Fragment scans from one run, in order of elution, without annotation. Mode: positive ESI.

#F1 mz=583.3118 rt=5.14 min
- Large [above 15% of base peak]: 123.0785 125.1026 165.1338 172.1085 181.0846 232.1596 267.2002 275.1682 299.0761 329.2359 370.2281 403.2076 545.3575 581.3294

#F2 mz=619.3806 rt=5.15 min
- Large [above 15% of base peak]: 154.0947 167.1427 199.1064 227.1317 284.8581 307.1750 329.2034 334.2943 351.1838 388.1774 417.2552 443.1046 617.4195 619.3766

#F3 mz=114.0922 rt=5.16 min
- Large [above 15% of base peak]: 96.0824 97.0657 114.0905

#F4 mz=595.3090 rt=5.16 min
- Large [above 15% of base peak]: 133.0999 140.0740 179.1114 183.0964 209.0797 210.1216 255.0865 294.2003 295.1559 317.1672 353.2301 409.2216 593.3277 595.3088

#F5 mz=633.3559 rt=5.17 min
- Large [above 15% of base peak]: 135.0842 145.0680 153.0943 173.1192 227.1278 249.1288 326.2773 395.2119 415.2323 569.3294 599.3187 630.3523 631.3491 633.3514

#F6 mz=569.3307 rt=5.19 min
- Large [above 15% of base peak]: 177.0553 381.2251 569.3273
- Small [below 15%]: 121.1056 155.1080 156.9356 163.0760 215.0226 239.1372 407.2531 408.2727 481.9808 553.3460 567.3487

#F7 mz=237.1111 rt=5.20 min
- Large [above 15% of base peak]: 163.0735 175.0944 181.0818 214.0094 215.0955 219.1084 220.1749 225.0481 235.0215 235.2105

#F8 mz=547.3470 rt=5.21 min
- Large [above 15% of base peak]: 184.1092 201.0888 211.0677 227.1417 245.1364 267.1740 326.0870 345.2514 360.2513 363.2534 369.2327 452.2567 526.9984 545.3013

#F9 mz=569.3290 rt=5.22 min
- Large [above 15% of base peak]: 99.0836 111.0461 183.1071 205.0833 309.6954 310.2169 322.1287 366.6752 461.7164 555.3488 561.7313 567.3024 567.3504 569.3226

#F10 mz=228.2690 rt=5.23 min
- Large [above 15% of base peak]: 90.9808 123.0784 149.0577 168.1026 181.1219 228.2666
- Small [below 15%]: 169.1041 217.0446

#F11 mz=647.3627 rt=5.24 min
- Large [above 15% of base peak]: 100.0814 119.0864 211.1890 268.0618 269.2250 271.0875 315.1523 333.1863 345.1984 352.2741 530.6573 538.2725 573.2911 645.3971

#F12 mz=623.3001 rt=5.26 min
- Large [above 15% of base peak]: 199.1343 209.0753 221.1257 245.1457 318.6664 341.0997 357.2578 437.2164 563.3578 571.3143 623.3057
- Small [below 15%]: 251.0700 341.1658 398.2606

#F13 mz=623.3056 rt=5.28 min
- Large [above 15% of base peak]: 95.0840 99.0420 189.1605 197.1085 222.1201 228.1265 275.9170 433.6560 435.2056 472.2542 549.3708 563.5892 621.4189 623.3006

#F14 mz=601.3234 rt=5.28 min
- Large [above 15% of base peak]: 107.0891 156.0776 171.1032 183.1071 193.1210 217.1940 227.1279 243.1050 352.2742 413.2378 583.3094 584.3055 599.3369 599.4382

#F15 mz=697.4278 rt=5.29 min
- Large [above 15% of base peak]: 119.0886 197.1252 247.0949 264.1606 275.2075 293.1816 330.3114 390.1772 409.2292 445.2703 509.3141 695.3480 695.3917 697.4287

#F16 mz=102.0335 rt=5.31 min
- Large [above 15% of base peak]: 88.0244 91.0245 97.0313
- Small [below 15%]: 97.1009

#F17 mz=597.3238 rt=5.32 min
- Large [above 15% of base peak]: 131.0847 140.0786 166.8445 180.0719 185.1329 227.1279 310.7107 318.1343 379.2983 565.3062 583.3062 591.3325 595.3389 597.3284

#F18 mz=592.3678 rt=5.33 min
- Large [above 15% of base peak]: 123.0431 125.0958 167.1040 211.1081 227.1290 245.1347 273.1534 307.2129 359.2308 387.2325 424.2153 472.6818 555.3416 557.3391

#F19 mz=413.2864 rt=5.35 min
- Large [above 15% of base peak]: 119.0848 135.0818 413.2887
- Small [below 15%]: 120.0875 136.0772 225.1076 228.1350 338.1797 353.7119 355.1678 372.1120 376.2882 377.2606 402.1778

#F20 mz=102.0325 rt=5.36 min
- Large [above 15% of base peak]: 79.0163 84.9610 88.0245 97.0284 100.0317

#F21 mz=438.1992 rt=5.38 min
- Large [above 15% of base peak]: 438.1962
- Small [below 15%]: 137.0599 153.1237 207.1095 245.0746 265.2278 285.1363 287.1573 290.1091 310.1398 310.1888 399.7258 419.2713 428.2085

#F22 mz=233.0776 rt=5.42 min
- Large [above 15% of base peak]: 133.9706 155.0759 175.0392 211.1372 215.1015 217.1139 223.0901 233.0789
- Small [below 15%]: 191.2113

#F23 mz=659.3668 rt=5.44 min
- Large [above 15% of base peak]: 125.0967 153.0894 165.0316 189.1106 212.1175 215.1655 227.1287 397.2260 404.9456 415.2300 642.4174 643.7305 650.0456 659.3721

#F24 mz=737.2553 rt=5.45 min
- Large [above 15% of base peak]: 117.0688 148.1273 177.0518 178.0556 213.1176 223.8776 233.0903 245.1351 259.0963 289.1789 475.2875 493.3420 520.3675 737.2508

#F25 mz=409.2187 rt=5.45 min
- Large [above 15% of base peak]: 407.2328 409.2183
- Small [below 15%]: 99.0401 101.0603 107.0891 126.0962 133.0999 181.1487 227.1405 302.1884 309.0696 335.6585 365.2401 391.1950

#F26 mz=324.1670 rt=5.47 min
- Large [above 15% of base peak]: 81.0670 109.1022 133.0662 136.0494 151.0768 176.0811 177.0827 185.0942 191.0766 203.1095 279.1161 281.1158 282.1567 324.1706

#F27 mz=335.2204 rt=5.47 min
- Large [above 15% of base peak]: 79.0535 139.1087 163.1142 195.1069 221.1169 224.1365 231.0491 231.1126 253.1091 276.1582 291.1938 304.1406 317.1282 335.2246

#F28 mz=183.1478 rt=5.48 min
- Large [above 15% of base peak]: 97.9687 127.0803 141.9614 156.1496 163.0278 167.1041 183.1502

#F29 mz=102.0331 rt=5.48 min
- Large [above 15% of base peak]: 79.0181 88.0219 97.0324
- Small [below 15%]: 96.9560

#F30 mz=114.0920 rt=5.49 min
- Large [above 15% of base peak]: 114.0577 114.0910 114.1236
- Small [below 15%]: 113.9282

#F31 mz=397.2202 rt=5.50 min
- Large [above 15% of base peak]: 101.0623 126.1006 177.1315 229.0711 268.1107 268.9870 333.3969 338.2384 357.1377 357.2015 379.6741 387.1595 387.6681 397.2195

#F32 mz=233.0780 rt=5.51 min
- Large [above 15% of base peak]: 96.9227 101.0623 126.1006 155.0708 180.1787 190.9556 222.1142 233.0772
- Small [below 15%]: 217.1060

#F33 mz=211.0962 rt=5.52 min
- Large [above 15% of base peak]: 85.0985 107.0850 117.0903 149.0587 149.1378 150.0715 168.9439 175.0996 193.0021 193.0657 195.1151
- Small [below 15%]: 83.0170 199.0052

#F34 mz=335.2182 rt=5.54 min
- Large [above 15% of base peak]: 129.0239 145.0656 150.0618 153.0918 191.1397 231.0823 245.2284 253.2545 275.1152 300.2735 316.1165 317.2556 333.2154 335.2208

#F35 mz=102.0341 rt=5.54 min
- Large [above 15% of base peak]: 79.0181 97.0295 100.0337

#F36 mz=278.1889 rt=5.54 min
- Large [above 15% of base peak]: 118.0970 149.0238 162.7944 175.1101 179.0650 217.1032 227.1165 246.1022 278.1913
- Small [below 15%]: 254.9436 258.1563 275.2306

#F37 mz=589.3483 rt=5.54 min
- Large [above 15% of base peak]: 121.0709 172.1022 189.1113 227.1794 295.0465 349.2361 371.2039 385.2178 401.2098 401.2576 411.2626 470.2259 555.3417 557.3341

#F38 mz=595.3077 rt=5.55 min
- Large [above 15% of base peak]: 189.1180 222.1557 227.1315 299.1446 332.1965 391.2539 423.2496 441.2106 514.2634 533.7576 545.3710 558.3314 593.3295 595.3101

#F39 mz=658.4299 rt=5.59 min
- Large [above 15% of base peak]: 278.2877 290.2835 308.2946 309.2921 326.3042 339.1080 344.3163 345.3209
- Small [below 15%]: 247.1385 337.1032 338.1094 343.1476 537.3870 655.3167

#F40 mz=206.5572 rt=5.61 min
- Large [above 15% of base peak]: 103.9809 105.0349 106.0357 149.0723 160.9884 179.0038 194.9680 195.0499 197.0150 201.1395 204.0552 205.0547
- Small [below 15%]: 180.9373

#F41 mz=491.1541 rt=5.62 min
- Large [above 15% of base peak]: 105.0326 334.0953
- Small [below 15%]: 107.0397 149.0614 150.1397 160.9869 273.0614 285.0700 303.2017 334.2062 335.0969 371.0795 475.1068 476.1219

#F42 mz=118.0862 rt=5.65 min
- Large [above 15% of base peak]: 118.0860
- Small [below 15%]: 81.6138 104.4334

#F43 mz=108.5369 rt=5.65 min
- Large [above 15% of base peak]: 87.0016 89.5059 97.0283 98.0119 98.5131 101.6647

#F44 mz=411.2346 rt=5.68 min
- Large [above 15% of base peak]: 109.1042 155.1401 159.1171 162.9947 201.1479 233.1478 238.0819 267.1674 349.1877 351.6847 374.2279 381.8345 409.2271 411.2356

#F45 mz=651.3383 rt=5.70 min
- Large [above 15% of base peak]: 95.0549 169.1016 207.0381 245.1520 267.1253 269.0685 300.0806 308.1581 337.1073 352.2165 582.9945 599.2777 649.3807 651.3427

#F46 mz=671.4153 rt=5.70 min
- Large [above 15% of base peak]: 175.0918 196.1050 227.1285 257.0747 301.2078 357.2391 431.0932 467.3164 483.3064 574.3627 591.3183 591.4924 669.3932 669.4456

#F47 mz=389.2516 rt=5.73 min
- Large [above 15% of base peak]: 97.1029 111.0817 125.0965 127.1159 159.1148 189.1087 201.1505 227.1295 245.1362 290.2042 297.1505 371.2440 372.2430 373.2521

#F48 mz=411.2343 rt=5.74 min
- Large [above 15% of base peak]: 125.0580 149.1355 157.1000 159.1197 173.1506 201.0381 207.1496 271.1694 282.2835 293.6823 301.1284 390.9080 409.2213 411.2314

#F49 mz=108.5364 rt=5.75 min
- Large [above 15% of base peak]: 87.0034 90.9543 96.0148 97.5147 98.5137

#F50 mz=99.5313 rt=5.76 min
- Large [above 15% of base peak]: 88.0212 90.5272 96.0090 97.0265 99.5320
- Small [below 15%]: 82.3429

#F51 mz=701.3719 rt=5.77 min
- Large [above 15% of base peak]: 149.0918 219.1026 237.1353 252.0602 257.1545 333.1539 343.1775 343.2328 539.3175 647.3774 669.4023 698.4993 699.4459 701.3719

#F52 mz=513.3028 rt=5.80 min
- Large [above 15% of base peak]: 133.0656 137.0973 177.1259 209.1201 225.0900 311.2053 313.3025 386.1864 399.3368 457.1957 467.2549 468.2712 497.2755 513.3058

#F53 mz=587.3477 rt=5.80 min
- Large [above 15% of base peak]: 193.1211 211.1344 227.1224 261.0457 273.1537 381.2331 399.2365 400.2325 437.1781 454.1488 555.3890 573.3678 585.3201 585.3798

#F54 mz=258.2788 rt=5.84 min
- Large [above 15% of base peak]: 258.2790
- Small [below 15%]: 95.0840 107.0870 161.9736 167.1426 184.8436 190.0885 192.9359 201.0408 203.1717 221.1494 221.1789 225.0391 255.3055

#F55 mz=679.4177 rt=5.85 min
- Large [above 15% of base peak]: 223.1286 247.1699 271.9522 277.1534 325.1758 343.1663 375.1901 390.2950 452.2947 459.2720 487.3067 490.3703 677.3802 679.4148

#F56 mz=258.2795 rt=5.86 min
- Large [above 15% of base peak]: 123.0828 258.2796
- Small [below 15%]: 127.0422 138.9750 145.1039 212.2390 214.9147 239.1998

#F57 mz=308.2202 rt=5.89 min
- Large [above 15% of base peak]: 93.0690 95.0839 99.0479 133.1021 136.1305 164.1133 165.1132 190.0967 192.1111 192.1385 249.2619 271.0579 290.2039 308.2216

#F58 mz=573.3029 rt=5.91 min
- Large [above 15% of base peak]: 313.2736 314.2798
- Small [below 15%]: 88.0505 155.0110 167.1143 201.1311 217.1266 276.8589 401.3036 535.3295 537.2862 555.2855 556.3040 557.3264

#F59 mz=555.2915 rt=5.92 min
- Large [above 15% of base peak]: 154.0995 155.0146 161.0943 165.1286 173.1323 177.1231 203.1151 269.1761 439.3252 473.2138 503.3491 529.2387 553.1188 553.2398

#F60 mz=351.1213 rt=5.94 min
- Large [above 15% of base peak]: 97.0656 153.1263 174.1198 192.0864 211.1024 257.0651 263.1987 280.2997 295.1832 335.1670 335.2240 349.1953 349.2510 351.1219

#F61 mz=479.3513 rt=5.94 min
- Large [above 15% of base peak]: 109.0628 137.0972 144.1047 199.1119 205.1032 213.0537 268.2018 277.2196 296.2944 310.1434 325.2368 343.2768 406.2708 479.3508

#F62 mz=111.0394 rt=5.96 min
- Large [above 15% of base peak]: 74.9732 87.0053 88.0244 97.0261 99.0137 109.1396 111.0377

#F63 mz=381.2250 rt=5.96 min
- Large [above 15% of base peak]: 137.0971 203.1377 238.1402 263.1953 268.1366 269.1728 323.2035 325.1470 351.1519 360.2059 372.1810 379.2325 379.2610 381.2233

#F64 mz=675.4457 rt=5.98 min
- Large [above 15% of base peak]: 83.0497 113.0705 189.1169 247.2107 254.2236 255.1945 283.0925 355.3143 363.2536 433.3540 452.3162 507.2549 601.3577 673.4594

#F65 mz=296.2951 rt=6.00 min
- Large [above 15% of base peak]: 81.0885 121.1037 133.0288 133.0999 141.1583 157.1025 169.1610 170.1579 176.0347 264.1574 276.1680 277.1732 279.2390 296.2923

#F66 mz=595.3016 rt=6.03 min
- Large [above 15% of base peak]: 109.0295 109.0647 113.1085 131.0823 153.1360 191.0764 221.0943 229.0829 276.8058 329.1632 353.1662 559.2822 577.2962 593.3341

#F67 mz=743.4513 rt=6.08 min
- Large [above 15% of base peak]: 171.1024 183.0962 345.2757 359.1463 369.2375 374.1701 529.2702 545.2248 558.3013 611.4363 659.8995 680.8477 723.4351 741.3855

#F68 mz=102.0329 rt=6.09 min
- Large [above 15% of base peak]: 84.9573 88.0223 97.0300 99.0261
- Small [below 15%]: 79.0145 97.1263

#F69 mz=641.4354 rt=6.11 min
- Large [above 15% of base peak]: 97.0614 143.1373 197.0971 217.1001 233.1113 266.2355 269.1530 279.1856 337.2589 351.0474 363.1508 409.1806 431.1299 437.1442

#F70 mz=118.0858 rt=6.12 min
- Large [above 15% of base peak]: 118.0848
- Small [below 15%]: 103.1393

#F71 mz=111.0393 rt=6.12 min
- Large [above 15% of base peak]: 78.0017 79.0163 97.0264 99.0163 108.0168

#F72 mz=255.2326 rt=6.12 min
- Large [above 15% of base peak]: 93.0690 97.1048 121.1037 131.0869 136.1212 143.1041 163.0760 171.1759 195.0873 195.1151 218.2058 219.2036 237.2241 239.1629

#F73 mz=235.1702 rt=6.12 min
- Large [above 15% of base peak]: 116.9354 122.1033 125.0380 179.1053 185.0382 194.9902 207.1209 207.1695 210.9550 213.1203 218.1178 219.1289 225.0003 235.1707

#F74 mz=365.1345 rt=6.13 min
- Large [above 15% of base peak]: 125.0980 365.1359
- Small [below 15%]: 91.0567 159.1171 189.1687 230.0921 271.1594 282.0964 298.8248 312.9187 317.2874 319.9771 342.6876 363.2208

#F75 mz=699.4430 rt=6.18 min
- Large [above 15% of base peak]: 699.4464
- Small [below 15%]: 133.1022 197.1308 229.1644 317.7126 397.2831 466.2812 493.3331 511.3387 537.3276 568.8494 599.9007 681.4298 691.3646

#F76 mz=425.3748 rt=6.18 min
- Large [above 15% of base peak]: 322.3120 323.3142 425.3738
- Small [below 15%]: 324.3164

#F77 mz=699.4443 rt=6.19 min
- Large [above 15% of base peak]: 697.4101 699.4413
- Small [below 15%]: 141.0923 197.0807 232.1111 264.1285 307.1714 379.1903 435.3553 442.3851 452.9634 552.6050 580.3052 660.3399

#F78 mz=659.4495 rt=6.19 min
- Large [above 15% of base peak]: 93.0729 145.0992 197.1030 199.1205 229.1574 230.1255 237.1659 359.8140 435.3314 447.2654 452.2656 602.5480 624.4313 640.4213

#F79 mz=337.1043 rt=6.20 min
- Large [above 15% of base peak]: 105.0724 151.0938 163.1828 185.0844 195.0931 217.0389 228.0974 245.0619 250.2393 291.1126 308.2909 309.1746 321.2519 337.1060

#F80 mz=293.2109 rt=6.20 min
- Large [above 15% of base peak]: 90.9771 99.0817 101.0604 149.0263 160.0591 191.0272 217.0155 221.1171 257.0653 275.2011 275.2275 277.2132 293.2110

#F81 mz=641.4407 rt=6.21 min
- Large [above 15% of base peak]: 137.1307 138.1330 185.1080 229.1631 241.1593 265.1600 327.2296 487.3069 605.4210 606.4205 623.4260 624.4489 639.3782 641.4441

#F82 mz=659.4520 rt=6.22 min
- Large [above 15% of base peak]: 137.1005 137.1309 209.1372 217.1149 229.1662 274.1895 293.1817 303.2295 423.2498 433.3113 623.4356 624.4407 627.4226 657.3560

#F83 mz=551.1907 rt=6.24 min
- Large [above 15% of base peak]: 93.0690 105.0337 109.1022 149.0594 150.0837 183.1044 193.0889 199.0389 225.1405 341.1110 457.3356 497.3237 499.3340 510.1690

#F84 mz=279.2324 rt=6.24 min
- Large [above 15% of base peak]: 83.0116 109.1001 110.1033 111.1173 121.0665 133.1044 135.1211 147.1176 151.1523 161.1321 189.0922 220.1218 234.1293 279.2350

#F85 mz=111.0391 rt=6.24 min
- Large [above 15% of base peak]: 79.0188 87.0016 96.0089 96.1200 97.0284 108.0044

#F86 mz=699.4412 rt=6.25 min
- Large [above 15% of base peak]: 191.1397 193.1264 238.0912 242.1141 263.1728 329.1743 338.8016 359.1955 390.2439 407.3212 511.3372 696.3832 697.4207 699.4383

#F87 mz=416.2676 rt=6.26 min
- Large [above 15% of base peak]: 89.0581 99.0460 133.0837 133.1045 151.0963 213.0885 298.1861 306.0399 309.2862 319.2857 320.2881 321.2979 401.2727 406.1626

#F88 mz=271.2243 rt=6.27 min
- Large [above 15% of base peak]: 110.1075 111.0859 116.0043 125.1314 135.0426 149.1330 191.1837 204.1903 217.1969 225.2233 249.0644 255.1626 255.2255 260.0764

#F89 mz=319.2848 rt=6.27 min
- Large [above 15% of base peak]: 105.0682 123.0807 134.0879 148.1248 151.0913 179.1395 201.1085 233.1115 273.1502 282.3154 283.2563 283.3132 317.2047 319.2842

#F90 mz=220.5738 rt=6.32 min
- Large [above 15% of base peak]: 90.9790 105.0328 116.0044 152.0532 160.9910 179.0013 197.0081 209.0627 210.0640 218.0710
- Small [below 15%]: 195.8490 215.0285

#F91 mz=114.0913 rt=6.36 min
- Large [above 15% of base peak]: 114.0914
- Small [below 15%]: 114.4274

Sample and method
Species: Homo sapiens
Mass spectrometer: maXis
Study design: Skin swabs from a single volunteer were collected at psoriasis lesions and at nearby healthy skin to compare skin metabolites. The design is a pilot observational comparison of lesional versus healthy skin, with blanks and empty swabs.
Clinical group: healthy
Material: skin swab
Extract: ethanol-water (1:1)
Method: C18 reverse phase, ESI positive, maXis
Project: Metabolites of psoriasis vs healthy skin Pilot study
